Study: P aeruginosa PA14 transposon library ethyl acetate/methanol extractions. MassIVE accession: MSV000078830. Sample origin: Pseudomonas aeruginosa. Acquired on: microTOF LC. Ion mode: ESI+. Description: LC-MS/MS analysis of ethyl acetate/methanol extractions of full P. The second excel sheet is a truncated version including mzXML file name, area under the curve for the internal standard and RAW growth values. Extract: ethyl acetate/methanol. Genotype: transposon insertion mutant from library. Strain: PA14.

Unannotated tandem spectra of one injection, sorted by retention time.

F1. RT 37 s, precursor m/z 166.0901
77.0371 = 9%
79.0515 = 8%
80.0568 = 3%
91.0571 = 13%
92.0560 = 4%
93.0699 = 14%
95.0499 = 13%
103.0551 = 90%
104.0578 = 20%
105.0471 = 20%
107.0488 = 4%
119.0708 = 6%
120.0814 = 100%
121.0856 = 12%

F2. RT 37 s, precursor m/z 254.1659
98.0562 = 10%
110.0712 = 10%
120.0857 = 5%
125.0719 = 6%
138.9626 = 5%
167.1171 = 35%
168.1373 = 5%
195.1131 = 100%
196.1147 = 10%
211.0372 = 5%
216.9392 = 5%
234.9479 = 5%
252.1137 = 6%
254.1622 = 14%

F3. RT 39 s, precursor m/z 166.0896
78.0399 = 4%
91.0548 = 8%
93.0723 = 8%
94.0692 = 5%
95.0512 = 16%
102.0494 = 5%
103.0546 = 100%
104.0569 = 17%
105.0470 = 8%
107.0502 = 5%
119.0757 = 6%
120.0826 = 70%
121.0841 = 8%
133.9969 = 5%

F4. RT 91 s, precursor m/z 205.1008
115.0574 = 27%
117.0618 = 13%
118.0657 = 30%
132.0845 = 45%
142.0654 = 22%
143.0672 = 23%
144.0791 = 26%
145.0012 = 9%
146.0600 = 100%
147.0678 = 13%
159.0945 = 18%
170.0621 = 10%
171.0603 = 15%
188.0719 = 15%

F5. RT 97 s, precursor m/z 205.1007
91.0538 = 23%
115.0571 = 26%
116.0623 = 11%
117.0627 = 15%
118.0671 = 86%
130.0674 = 21%
132.0819 = 19%
142.0647 = 34%
143.0729 = 88%
144.0812 = 42%
146.0605 = 100%
159.0922 = 17%
170.0613 = 23%
188.0719 = 17%

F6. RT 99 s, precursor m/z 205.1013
91.0548 = 9%
115.0560 = 42%
117.0592 = 14%
118.0666 = 66%
130.0645 = 22%
132.0797 = 15%
142.0662 = 35%
143.0746 = 40%
144.0800 = 39%
146.0601 = 100%
147.0637 = 12%
159.0941 = 8%
170.0598 = 19%
188.0737 = 12%

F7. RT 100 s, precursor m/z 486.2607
86.0921 = 7%
124.0368 = 7%
187.1178 = 9%
199.1186 = 7%
225.1277 = 10%
244.0536 = 9%
245.1136 = 100%
246.1152 = 13%
275.0837 = 7%
279.9896 = 11%
307.1096 = 11%
309.1683 = 11%
355.1672 = 19%
484.2554 = 10%

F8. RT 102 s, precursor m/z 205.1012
91.0539 = 19%
115.0569 = 24%
117.0632 = 22%
118.0667 = 62%
130.0649 = 30%
132.0829 = 19%
142.0673 = 52%
143.0728 = 85%
144.0822 = 60%
146.0607 = 100%
147.0648 = 20%
159.0931 = 19%
170.0612 = 20%
188.0709 = 30%

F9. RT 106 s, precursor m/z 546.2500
119.0826 = 29%
157.0965 = 20%
185.0925 = 46%
187.1057 = 34%
199.1095 = 17%
215.1404 = 100%
230.1122 = 17%
235.0927 = 39%
236.0950 = 17%
314.1330 = 23%
316.1808 = 19%
331.1630 = 24%
332.1474 = 55%
334.1631 = 19%

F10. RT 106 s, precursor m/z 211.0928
98.0608 = 8%
120.0444 = 13%
124.0793 = 9%
128.0582 = 8%
138.1230 = 8%
155.1583 = 12%
163.9984 = 9%
168.0675 = 100%
169.0714 = 33%
170.0527 = 12%
183.0907 = 31%
184.0946 = 30%
196.0632 = 19%
197.0738 = 21%

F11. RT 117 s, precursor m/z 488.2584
102.0563 = 8%
126.0639 = 7%
147.0795 = 11%
148.0584 = 8%
170.1195 = 8%
182.0457 = 51%
183.1447 = 9%
215.1386 = 18%
217.1341 = 20%
229.1580 = 100%
244.1348 = 46%
245.1293 = 9%
246.0466 = 10%
341.1803 = 30%

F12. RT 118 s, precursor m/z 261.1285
70.0650 = 15%
107.0519 = 100%
113.0798 = 23%
119.0520 = 17%
128.0802 = 12%
136.0811 = 36%
137.0810 = 15%
153.0618 = 13%
154.0776 = 51%
155.0815 = 55%
182.1216 = 12%
188.1042 = 20%
229.1338 = 12%
233.1360 = 18%

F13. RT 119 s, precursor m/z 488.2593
147.0801 = 24%
167.0163 = 11%
171.1070 = 16%
182.0478 = 38%
216.1436 = 17%
217.1317 = 42%
225.0898 = 17%
229.1572 = 57%
244.1286 = 100%
245.1271 = 20%
263.1576 = 12%
296.1621 = 15%
341.1828 = 80%
424.7290 = 13%

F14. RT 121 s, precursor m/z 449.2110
102.0907 = 12%
104.0513 = 22%
116.0696 = 27%
130.0861 = 40%
151.0889 = 21%
170.0615 = 16%
175.1097 = 21%
185.0932 = 100%
203.0964 = 23%
224.1250 = 13%
247.1080 = 18%
260.1332 = 13%
335.6706 = 13%
350.1314 = 13%

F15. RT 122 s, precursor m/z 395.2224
70.0678 = 28%
110.0734 = 97%
155.0962 = 73%
176.0865 = 22%
199.1094 = 24%
217.1184 = 50%
220.1257 = 16%
233.0971 = 16%
248.1078 = 20%
249.0992 = 77%
266.1269 = 100%
267.1189 = 17%
339.1990 = 37%
363.1788 = 32%

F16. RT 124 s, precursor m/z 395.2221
70.0670 = 11%
93.0460 = 14%
110.0720 = 100%
155.0947 = 82%
183.1548 = 14%
217.1164 = 58%
221.1062 = 11%
245.1143 = 13%
249.0956 = 26%
266.1277 = 59%
267.1304 = 15%
293.1969 = 11%
300.1463 = 12%
328.1469 = 18%

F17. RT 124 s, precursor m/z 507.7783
70.0667 = 16%
110.0719 = 18%
191.0823 = 17%
217.1206 = 100%
218.1184 = 19%
235.1208 = 16%
249.1010 = 17%
266.1312 = 26%
314.1718 = 47%
345.1670 = 28%
346.1532 = 16%
363.1806 = 37%
474.2122 = 31%
491.2401 = 16%

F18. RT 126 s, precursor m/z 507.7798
110.0730 = 19%
155.0933 = 18%
191.0823 = 14%
208.1091 = 15%
217.1189 = 100%
237.1193 = 13%
249.1004 = 12%
266.1257 = 28%
314.1731 = 45%
328.1844 = 21%
345.1673 = 22%
346.1584 = 20%
363.1770 = 30%
474.2132 = 19%

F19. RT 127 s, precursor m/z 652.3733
199.1100 = 6%
208.1125 = 25%
209.1077 = 8%
211.1418 = 12%
217.1211 = 18%
226.1177 = 7%
296.1582 = 6%
314.1732 = 100%
315.1711 = 16%
321.1911 = 6%
322.1793 = 20%
339.2049 = 16%
391.2239 = 7%
634.3530 = 11%

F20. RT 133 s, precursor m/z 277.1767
70.0674 = 53%
84.0470 = 27%
86.0972 = 39%
98.0611 = 19%
147.0683 = 12%
169.1366 = 47%
170.1344 = 13%
183.1516 = 100%
211.1427 = 57%
212.1422 = 12%
227.1058 = 26%
244.1362 = 44%
264.2052 = 18%
265.2159 = 15%

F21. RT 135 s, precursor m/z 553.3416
70.0674 = 2%
86.0974 = 3%
130.0511 = 2%
147.0773 = 11%
183.1506 = 10%
211.1455 = 16%
212.1442 = 3%
227.1073 = 3%
244.1313 = 100%
245.1289 = 8%
310.2172 = 4%
343.1982 = 3%
440.2496 = 2%
553.3334 = 4%

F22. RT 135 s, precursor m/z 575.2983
120.0860 = 24%
198.1262 = 19%
213.1263 = 43%
216.1039 = 22%
217.1356 = 81%
226.1204 = 36%
227.1196 = 18%
229.1524 = 28%
234.1152 = 27%
245.1272 = 76%
314.1350 = 19%
331.1604 = 58%
428.2130 = 100%
429.2152 = 25%

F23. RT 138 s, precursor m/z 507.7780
70.0686 = 21%
171.1545 = 20%
191.0838 = 17%
199.1398 = 16%
209.1024 = 18%
217.1188 = 100%
246.1300 = 18%
266.1245 = 32%
314.1716 = 33%
345.1762 = 16%
363.1768 = 33%
473.2263 = 24%
474.2033 = 23%
491.2430 = 24%

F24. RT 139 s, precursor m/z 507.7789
110.0728 = 38%
155.0912 = 21%
181.1013 = 20%
191.0835 = 20%
208.1078 = 28%
213.1249 = 25%
217.1202 = 100%
218.1219 = 20%
237.1189 = 25%
266.1271 = 51%
314.1703 = 67%
346.1577 = 32%
363.1750 = 40%
474.2091 = 19%

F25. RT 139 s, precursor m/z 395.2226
70.0640 = 25%
101.0693 = 13%
110.0725 = 19%
155.0909 = 24%
189.1073 = 11%
217.1180 = 18%
229.1450 = 13%
249.0995 = 14%
266.1268 = 100%
271.0714 = 11%
272.1429 = 13%
318.1094 = 11%
333.6536 = 14%
363.1687 = 18%

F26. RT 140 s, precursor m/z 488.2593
70.0645 = 11%
101.0758 = 7%
120.0838 = 22%
147.0776 = 14%
183.1447 = 11%
217.1353 = 49%
218.1432 = 15%
219.1435 = 7%
227.1065 = 13%
233.1292 = 12%
244.1289 = 100%
245.1242 = 28%
341.1848 = 62%
342.1915 = 15%

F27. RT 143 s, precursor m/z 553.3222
169.1314 = 18%
183.1474 = 32%
211.1498 = 37%
212.1003 = 40%
229.1562 = 100%
230.1151 = 52%
244.1273 = 92%
245.1172 = 45%
307.1826 = 18%
308.1754 = 21%
309.1444 = 26%
325.1912 = 25%
326.2048 = 39%
440.2529 = 33%

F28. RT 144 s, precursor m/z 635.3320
86.0980 = 16%
183.1501 = 12%
197.0642 = 10%
211.1459 = 11%
217.1234 = 28%
228.1214 = 10%
229.1504 = 18%
244.1314 = 15%
296.1721 = 19%
314.1733 = 100%
315.1758 = 19%
341.1936 = 10%
360.1949 = 12%
391.2370 = 11%

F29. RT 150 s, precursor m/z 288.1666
83.0792 = 7%
86.0980 = 11%
95.0670 = 7%
110.0725 = 100%
115.0553 = 7%
116.0717 = 19%
178.1351 = 24%
183.1570 = 11%
194.0248 = 7%
223.1558 = 38%
230.1089 = 7%
251.1462 = 15%
254.1127 = 6%
270.1688 = 7%

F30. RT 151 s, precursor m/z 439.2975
70.0664 = 11%
86.0966 = 9%
98.0596 = 4%
126.0544 = 4%
167.1523 = 2%
183.1494 = 37%
184.1506 = 5%
195.1128 = 5%
211.1463 = 25%
213.1295 = 4%
229.1563 = 100%
230.1582 = 12%
326.2093 = 78%
327.2093 = 9%

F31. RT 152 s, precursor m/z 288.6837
70.0661 = 8%
96.0628 = 9%
110.0714 = 100%
116.0741 = 17%
120.0795 = 7%
121.0705 = 8%
136.0857 = 9%
178.1353 = 71%
193.1382 = 10%
206.1431 = 7%
223.1569 = 77%
232.1246 = 10%
234.1345 = 8%
251.1482 = 25%

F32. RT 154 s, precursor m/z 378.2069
70.0659 = 30%
86.0976 = 85%
110.0250 = 24%
125.0738 = 22%
157.0608 = 46%
167.0835 = 53%
184.1098 = 29%
195.0825 = 20%
203.0679 = 39%
212.1021 = 44%
229.1533 = 100%
239.1419 = 20%
300.1138 = 24%
309.1476 = 31%

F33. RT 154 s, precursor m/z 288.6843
70.0662 = 15%
86.0980 = 11%
95.0598 = 15%
110.0717 = 100%
116.0729 = 10%
121.0401 = 9%
138.0707 = 6%
143.0961 = 7%
178.1337 = 75%
179.1350 = 10%
223.1565 = 68%
224.1622 = 17%
251.1519 = 16%
252.1490 = 7%

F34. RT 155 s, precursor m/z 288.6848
70.0654 = 7%
86.0979 = 3%
95.0608 = 3%
110.0731 = 100%
116.0720 = 10%
155.0922 = 5%
161.1053 = 3%
178.1345 = 47%
179.1358 = 4%
206.1329 = 5%
223.1567 = 36%
224.1599 = 4%
251.1529 = 21%
252.1553 = 4%

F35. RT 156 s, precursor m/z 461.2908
70.0687 = 8%
98.0584 = 10%
169.1338 = 32%
197.1263 = 14%
205.1064 = 8%
217.1336 = 6%
223.1554 = 6%
229.1558 = 9%
251.1354 = 6%
263.1415 = 100%
264.1404 = 21%
348.1860 = 8%
360.1945 = 52%
361.1929 = 15%

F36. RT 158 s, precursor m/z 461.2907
116.0350 = 9%
169.1320 = 50%
170.1358 = 13%
195.1151 = 11%
197.1276 = 31%
216.1430 = 12%
229.1556 = 9%
251.1409 = 12%
263.1390 = 100%
264.1418 = 13%
348.1931 = 9%
360.1889 = 57%
361.1964 = 14%
364.2244 = 33%

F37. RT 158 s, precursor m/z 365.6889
70.0667 = 25%
84.0814 = 9%
103.0522 = 7%
129.1062 = 9%
147.1163 = 16%
148.1073 = 7%
167.0832 = 100%
168.0849 = 14%
187.0828 = 7%
209.1244 = 8%
215.0854 = 10%
217.1367 = 16%
244.1698 = 33%
245.1290 = 12%

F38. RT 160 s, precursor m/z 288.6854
70.0666 = 10%
86.0987 = 7%
93.0447 = 6%
95.0613 = 12%
110.0739 = 100%
111.0761 = 8%
116.0710 = 16%
178.1348 = 63%
179.1367 = 5%
181.1025 = 3%
206.1286 = 9%
223.1575 = 44%
224.1574 = 12%
251.1508 = 17%

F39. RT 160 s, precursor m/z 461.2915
70.0679 = 12%
155.0790 = 17%
169.1342 = 28%
170.1407 = 24%
183.1405 = 16%
197.1327 = 14%
217.1311 = 12%
223.1523 = 14%
251.1546 = 23%
263.1404 = 100%
348.1508 = 15%
360.1959 = 76%
361.1924 = 39%
364.2269 = 15%

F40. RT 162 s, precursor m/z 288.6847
70.0676 = 8%
86.0998 = 8%
95.0592 = 6%
110.0726 = 100%
116.0737 = 17%
138.0632 = 6%
149.1129 = 7%
166.0640 = 7%
178.1344 = 59%
206.1298 = 10%
223.1568 = 49%
224.1577 = 12%
251.1512 = 24%
252.1684 = 6%

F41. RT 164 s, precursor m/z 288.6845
70.0653 = 6%
93.0459 = 6%
95.0610 = 7%
110.0716 = 100%
111.0730 = 7%
116.0723 = 16%
167.0574 = 10%
178.1366 = 46%
179.1340 = 6%
211.1497 = 6%
213.0434 = 6%
223.1577 = 56%
224.1592 = 14%
251.1521 = 19%

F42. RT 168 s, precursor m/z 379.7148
70.0674 = 14%
72.0807 = 16%
84.0432 = 13%
120.0820 = 27%
143.1199 = 17%
171.1100 = 24%
183.1124 = 18%
199.1075 = 23%
217.1351 = 100%
218.1372 = 16%
227.1046 = 18%
229.1188 = 29%
245.1302 = 43%
344.1929 = 12%

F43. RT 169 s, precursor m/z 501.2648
136.0770 = 20%
155.0819 = 36%
183.1496 = 41%
211.1384 = 17%
213.0892 = 32%
217.1348 = 21%
230.1155 = 100%
233.1296 = 22%
245.1323 = 13%
252.1377 = 15%
261.1277 = 23%
269.1671 = 16%
302.1415 = 12%
337.2234 = 32%

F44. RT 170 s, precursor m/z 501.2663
70.0679 = 13%
120.0801 = 27%
136.0741 = 20%
155.0845 = 30%
183.1517 = 29%
213.0890 = 34%
217.1376 = 23%
229.1012 = 22%
230.1149 = 100%
233.1339 = 31%
252.1370 = 17%
261.1224 = 27%
329.1869 = 15%
337.2250 = 52%

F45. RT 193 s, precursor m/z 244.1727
120.0934 = 8%
158.0581 = 10%
159.0704 = 61%
160.0717 = 8%
172.0774 = 25%
173.0792 = 8%
176.0733 = 10%
184.0737 = 21%
185.0833 = 8%
186.1044 = 9%
216.1059 = 10%
223.0668 = 10%
242.1556 = 19%
244.1712 = 100%

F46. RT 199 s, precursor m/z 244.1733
92.0526 = 8%
146.0623 = 5%
159.0674 = 97%
160.0766 = 6%
168.0753 = 6%
172.0758 = 23%
174.0830 = 6%
175.0683 = 7%
177.0219 = 6%
184.0728 = 12%
187.9735 = 8%
198.0948 = 5%
242.1605 = 6%
244.1712 = 100%

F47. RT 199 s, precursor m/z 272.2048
117.0605 = 7%
159.0701 = 26%
167.0410 = 9%
168.0806 = 5%
172.0715 = 14%
173.0836 = 5%
184.0776 = 25%
185.0888 = 6%
186.0898 = 6%
193.0320 = 5%
202.1071 = 5%
247.9930 = 6%
270.1826 = 30%
272.2011 = 100%

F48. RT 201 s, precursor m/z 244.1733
128.9111 = 6%
130.0643 = 6%
131.0767 = 5%
144.0970 = 5%
159.0679 = 100%
160.0757 = 13%
172.0753 = 17%
176.8948 = 8%
184.0771 = 14%
185.0795 = 6%
188.0785 = 6%
188.9624 = 4%
194.9052 = 6%
242.1525 = 10%

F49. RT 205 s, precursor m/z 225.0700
130.0425 = 3%
152.0537 = 9%
153.0462 = 6%
170.0621 = 5%
171.0582 = 5%
179.0616 = 100%
180.0632 = 21%
181.0725 = 3%
197.0715 = 11%
207.0569 = 36%
208.0590 = 5%
225.0676 = 14%

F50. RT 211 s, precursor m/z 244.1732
93.0584 = 3%
158.0679 = 5%
159.0684 = 65%
160.0701 = 10%
161.0736 = 3%
168.0882 = 6%
172.0749 = 14%
173.0840 = 3%
174.0918 = 3%
184.0757 = 8%
185.0775 = 5%
186.0910 = 5%
242.1519 = 10%
244.1717 = 100%

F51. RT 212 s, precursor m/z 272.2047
102.0586 = 8%
144.0436 = 6%
145.0552 = 8%
159.0695 = 38%
160.0721 = 14%
162.0539 = 11%
172.0787 = 40%
184.0751 = 25%
185.0799 = 9%
194.0255 = 9%
229.9744 = 8%
267.9637 = 7%
270.1870 = 32%
272.2024 = 100%

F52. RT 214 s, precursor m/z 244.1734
104.0449 = 3%
146.0625 = 4%
158.1424 = 3%
159.0683 = 54%
160.0726 = 5%
168.0784 = 5%
172.0756 = 14%
173.0814 = 8%
174.0835 = 3%
184.0801 = 8%
185.0826 = 6%
234.1786 = 4%
242.1568 = 11%
244.1708 = 100%

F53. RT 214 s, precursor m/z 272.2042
92.0589 = 7%
134.9359 = 5%
149.0977 = 4%
159.0717 = 29%
160.0789 = 8%
161.0735 = 9%
172.0731 = 22%
184.0764 = 35%
185.0883 = 8%
198.0682 = 5%
216.7626 = 5%
248.9377 = 5%
270.1882 = 45%
272.2030 = 100%

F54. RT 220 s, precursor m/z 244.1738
101.9487 = 1%
119.9536 = 1%
158.0602 = 2%
159.0690 = 57%
160.0724 = 5%
161.0752 = 2%
168.0827 = 4%
172.0760 = 19%
173.0799 = 5%
184.0774 = 11%
185.0823 = 5%
198.0901 = 1%
242.1564 = 5%
244.1706 = 100%

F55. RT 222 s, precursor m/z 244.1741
132.0853 = 2%
146.0645 = 1%
158.0594 = 1%
159.0688 = 43%
160.0719 = 8%
172.0773 = 21%
173.0803 = 6%
177.0385 = 1%
184.0776 = 7%
185.0845 = 3%
186.0925 = 2%
187.0979 = 2%
242.1559 = 2%
244.1708 = 100%

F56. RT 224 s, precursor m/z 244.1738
130.0638 = 1%
158.0630 = 2%
159.0695 = 52%
160.0743 = 7%
161.0757 = 3%
168.0801 = 3%
172.0751 = 20%
173.0833 = 4%
184.0805 = 6%
185.0828 = 4%
186.0919 = 3%
242.1491 = 5%
244.1709 = 100%

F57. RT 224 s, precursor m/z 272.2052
99.0795 = 5%
159.0674 = 100%
160.0701 = 18%
167.0734 = 5%
169.0897 = 5%
172.0779 = 49%
173.0840 = 6%
184.0752 = 61%
185.0853 = 35%
186.0881 = 21%
198.0970 = 11%
199.0913 = 12%
247.1097 = 8%
270.1850 = 81%

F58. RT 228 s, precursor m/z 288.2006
159.0671 = 57%
160.0732 = 13%
172.0789 = 7%
173.0859 = 7%
175.0646 = 13%
184.0841 = 11%
186.0829 = 13%
188.0658 = 7%
198.0898 = 10%
205.0711 = 8%
212.1133 = 7%
270.1846 = 100%
271.1908 = 18%
286.1826 = 8%

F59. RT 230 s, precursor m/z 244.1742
130.0664 = 1%
145.0565 = 1%
158.0623 = 5%
159.0693 = 43%
160.0727 = 6%
168.0806 = 2%
172.0767 = 18%
173.0843 = 4%
184.0774 = 10%
185.0822 = 7%
186.0921 = 2%
198.0903 = 1%
242.1544 = 4%
244.1710 = 100%

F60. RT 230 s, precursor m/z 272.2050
93.0581 = 2%
112.9931 = 2%
159.0688 = 32%
160.0746 = 6%
162.0534 = 2%
168.0872 = 2%
172.0779 = 29%
173.0804 = 5%
184.0758 = 37%
185.0842 = 28%
186.0909 = 11%
198.1035 = 2%
270.1850 = 48%
272.2012 = 100%

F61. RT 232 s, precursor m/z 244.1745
158.0611 = 4%
159.0690 = 50%
160.0757 = 9%
168.0839 = 4%
172.0768 = 19%
173.0810 = 4%
174.0864 = 2%
183.0712 = 1%
184.0774 = 29%
185.0846 = 17%
186.0896 = 4%
198.0892 = 2%
242.1548 = 26%
244.1716 = 100%

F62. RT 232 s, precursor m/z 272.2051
130.0667 = 2%
159.0687 = 37%
160.0710 = 5%
168.0841 = 4%
172.0769 = 13%
173.0849 = 4%
183.0683 = 3%
184.0781 = 32%
185.0879 = 14%
186.0915 = 7%
187.0992 = 4%
198.0919 = 7%
270.1876 = 37%
272.2021 = 100%

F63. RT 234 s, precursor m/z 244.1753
130.0661 = 2%
158.0625 = 1%
159.0704 = 35%
160.0730 = 5%
172.0767 = 14%
173.0826 = 3%
184.0777 = 1%
185.0851 = 1%
186.0916 = 1%
242.1548 = 1%
244.1724 = 100%

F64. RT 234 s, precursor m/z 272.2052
117.0603 = 2%
130.0682 = 2%
159.0689 = 34%
160.0752 = 2%
168.0834 = 3%
172.0758 = 13%
173.0825 = 4%
184.0770 = 32%
185.0837 = 15%
186.0883 = 8%
198.0945 = 2%
199.1044 = 2%
270.1869 = 40%
272.2021 = 100%

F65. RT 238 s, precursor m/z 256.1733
116.0283 = 20%
130.0715 = 21%
132.0489 = 19%
144.0433 = 23%
146.0622 = 29%
159.0693 = 100%
172.0762 = 38%
175.0597 = 41%
184.0701 = 35%
185.0859 = 39%
186.1011 = 42%
189.9712 = 21%
200.1004 = 19%
252.9305 = 20%

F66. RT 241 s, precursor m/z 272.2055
159.0683 = 30%
160.0734 = 5%
168.0827 = 3%
170.0591 = 2%
172.0778 = 20%
173.0796 = 5%
175.0670 = 2%
177.0387 = 1%
184.0775 = 29%
185.0850 = 8%
186.0889 = 5%
198.0915 = 3%
270.1869 = 44%
272.2015 = 100%

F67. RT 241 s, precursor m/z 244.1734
101.9489 = 13%
116.0351 = 18%
145.0240 = 10%
159.0691 = 100%
160.0742 = 9%
172.0782 = 34%
173.0835 = 28%
184.0700 = 16%
185.0888 = 14%
186.0738 = 16%
191.1149 = 14%

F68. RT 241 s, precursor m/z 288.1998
150.0485 = 11%
158.0618 = 31%
159.0694 = 58%
160.0818 = 11%
175.0632 = 28%
184.0721 = 14%
186.0528 = 20%
187.0569 = 12%
198.0898 = 16%
207.9182 = 11%
227.1310 = 11%
227.9098 = 11%
286.1838 = 66%
288.2028 = 100%

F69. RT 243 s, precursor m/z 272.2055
146.0619 = 2%
158.0604 = 3%
159.0690 = 35%
160.0757 = 5%
168.0821 = 4%
172.0769 = 21%
173.0838 = 8%
175.0672 = 2%
184.0775 = 31%
185.0818 = 11%
186.0890 = 8%
198.0916 = 4%
270.1874 = 43%
272.2033 = 100%

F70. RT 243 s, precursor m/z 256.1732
98.9781 = 18%
125.0353 = 41%
146.0557 = 49%
159.0690 = 100%
162.0450 = 20%
163.0527 = 20%
167.0488 = 23%
170.0609 = 27%
172.0784 = 22%
175.0624 = 40%
185.0860 = 29%
186.0606 = 56%
198.0993 = 26%
200.0628 = 26%

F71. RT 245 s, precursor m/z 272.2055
145.0569 = 3%
158.0580 = 5%
159.0676 = 100%
160.0741 = 14%
168.0801 = 5%
172.0763 = 64%
173.0815 = 13%
184.0761 = 58%
185.0817 = 39%
186.0903 = 12%
198.0907 = 8%
199.0965 = 5%
214.1141 = 3%
270.1855 = 82%

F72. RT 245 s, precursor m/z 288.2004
123.1225 = 5%
146.0583 = 6%
158.0611 = 7%
159.0710 = 29%
172.0764 = 12%
173.0802 = 10%
175.0656 = 20%
184.0768 = 15%
186.0833 = 18%
187.0565 = 10%
188.0634 = 5%
198.0908 = 11%
286.1833 = 26%
288.2002 = 100%

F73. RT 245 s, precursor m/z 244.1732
147.0727 = 8%
159.0693 = 33%
160.0713 = 22%
172.0115 = 7%
172.0783 = 26%
182.9386 = 7%
244.1694 = 100%

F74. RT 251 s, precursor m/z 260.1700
119.0747 = 1%
146.0613 = 8%
147.0685 = 9%
148.0725 = 2%
159.0674 = 2%
162.0553 = 1%
172.0777 = 1%
175.0645 = 47%
176.0684 = 6%
186.0561 = 1%
188.0722 = 9%
189.0784 = 3%
258.1834 = 4%
260.1672 = 100%

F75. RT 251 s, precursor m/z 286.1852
146.0619 = 19%
158.0654 = 22%
159.0688 = 40%
162.0532 = 17%
172.0757 = 31%
175.0627 = 41%
184.0767 = 30%
186.0600 = 43%
196.0793 = 20%
198.0910 = 47%
199.0963 = 26%
212.1096 = 18%
284.2030 = 38%
286.1825 = 100%

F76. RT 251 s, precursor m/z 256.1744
111.0837 = 9%
146.0595 = 19%
147.0669 = 10%
159.0680 = 100%
161.0810 = 9%
172.0767 = 24%
184.0753 = 98%
185.0859 = 25%
186.0603 = 27%
188.0692 = 15%
200.1015 = 15%
201.0839 = 9%
248.9368 = 13%
256.1726 = 81%

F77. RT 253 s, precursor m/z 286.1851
146.0585 = 18%
158.0645 = 17%
159.0668 = 100%
162.0552 = 16%
172.0795 = 21%
175.0617 = 58%
183.0663 = 26%
184.0732 = 34%
186.0600 = 39%
188.0680 = 14%
189.0758 = 23%
198.0925 = 53%
240.1359 = 18%
284.2034 = 19%

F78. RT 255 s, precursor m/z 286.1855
144.0432 = 13%
145.0470 = 17%
147.0676 = 14%
159.0717 = 49%
160.0678 = 18%
162.0547 = 16%
172.0768 = 46%
175.0626 = 53%
184.0779 = 49%
185.0811 = 16%
186.0618 = 31%
188.0708 = 30%
198.0924 = 25%
286.1847 = 100%

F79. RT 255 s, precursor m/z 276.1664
159.0734 = 32%
160.0737 = 19%
161.0786 = 10%
162.0778 = 6%
172.0703 = 20%
173.0751 = 20%
175.0634 = 38%
176.0679 = 11%
177.0811 = 6%
186.0846 = 14%
187.0917 = 9%
256.1797 = 6%
273.2030 = 52%
274.1875 = 100%

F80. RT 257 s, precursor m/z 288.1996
159.0694 = 33%
160.0750 = 9%
162.0531 = 15%
172.0773 = 19%
175.0635 = 16%
176.0642 = 14%
184.0756 = 15%
185.0827 = 7%
188.0722 = 7%
198.0893 = 20%
199.0961 = 7%
202.0884 = 6%
286.1849 = 34%
288.1964 = 100%

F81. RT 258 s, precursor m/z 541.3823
123.1226 = 7%
249.1178 = 5%
270.1870 = 100%
271.1924 = 13%
272.2019 = 79%
273.2077 = 16%
274.2110 = 4%
277.0426 = 4%
284.1319 = 5%
317.8466 = 6%
419.8419 = 4%
421.1883 = 3%
489.9803 = 5%
499.2512 = 3%

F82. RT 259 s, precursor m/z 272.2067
158.0607 = 1%
159.0696 = 27%
160.0737 = 5%
168.0831 = 3%
172.0769 = 16%
173.0817 = 4%
184.0774 = 27%
185.0842 = 15%
186.0911 = 6%
187.0930 = 1%
198.0916 = 2%
199.0968 = 1%
270.1871 = 31%
272.2035 = 100%

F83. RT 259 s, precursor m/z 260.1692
130.0423 = 3%
146.0619 = 13%
147.0686 = 9%
172.0786 = 3%
175.0650 = 36%
176.0666 = 7%
186.0583 = 23%
187.0527 = 2%
188.0710 = 16%
189.0736 = 2%
200.0732 = 3%
201.0842 = 4%
258.1596 = 9%
260.1673 = 100%

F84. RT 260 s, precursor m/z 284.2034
132.0415 = 30%
159.0686 = 90%
172.0802 = 45%
174.0540 = 21%
175.0597 = 23%
183.0688 = 29%
184.0762 = 100%
185.0847 = 39%
186.0569 = 44%
198.0915 = 88%
199.0990 = 47%
212.1089 = 23%
240.1439 = 42%
284.2017 = 99%

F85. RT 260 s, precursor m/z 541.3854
159.0732 = 7%
215.0949 = 3%
259.1468 = 2%
268.1193 = 3%
268.2721 = 4%
270.1860 = 100%
271.1888 = 21%
272.2018 = 85%
272.8787 = 3%
273.2071 = 13%
324.3459 = 3%
336.0671 = 3%
355.0230 = 3%
463.1834 = 2%

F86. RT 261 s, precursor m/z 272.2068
130.0660 = 1%
158.0642 = 1%
159.0697 = 31%
160.0736 = 5%
168.0823 = 3%
172.0774 = 20%
173.0836 = 3%
184.0779 = 26%
185.0837 = 11%
186.0909 = 6%
198.0918 = 2%
199.0962 = 1%
270.1875 = 34%
272.2036 = 100%

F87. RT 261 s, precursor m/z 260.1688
147.0697 = 11%
148.0718 = 6%
159.0633 = 5%
174.0555 = 11%
175.0645 = 45%
176.0674 = 6%
178.0408 = 4%
186.0572 = 32%
187.0527 = 4%
188.0753 = 17%
189.0820 = 8%
216.9122 = 5%
258.1516 = 18%
260.1676 = 100%

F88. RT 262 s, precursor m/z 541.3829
159.0710 = 3%
172.0786 = 4%
173.0918 = 3%
197.8793 = 3%
261.1617 = 4%
270.1881 = 100%
271.1927 = 10%
272.2024 = 56%
273.2109 = 7%
326.2542 = 3%
388.4666 = 4%
405.9841 = 3%
419.2549 = 3%
437.1925 = 3%

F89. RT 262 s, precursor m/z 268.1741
158.0626 = 5%
159.0689 = 33%
160.0774 = 3%
168.0824 = 11%
172.0771 = 22%
173.0850 = 5%
184.0769 = 100%
185.0844 = 54%
186.0902 = 10%
198.0930 = 10%
212.1066 = 3%

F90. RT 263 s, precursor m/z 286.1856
146.0622 = 12%
158.0646 = 13%
159.0682 = 41%
162.0571 = 18%
172.0761 = 17%
175.0645 = 14%
183.0684 = 18%
184.0758 = 42%
185.0822 = 11%
186.0791 = 11%
188.0682 = 16%
198.0919 = 61%
199.0936 = 12%
286.1814 = 100%

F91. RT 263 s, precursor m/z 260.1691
118.0622 = 7%
119.0268 = 6%
129.0554 = 7%
146.0608 = 16%
147.0649 = 15%
148.0638 = 6%
175.0633 = 100%
176.0680 = 18%
186.0565 = 18%
187.0564 = 11%
188.0671 = 15%
189.0809 = 9%
190.0761 = 6%
258.1636 = 8%
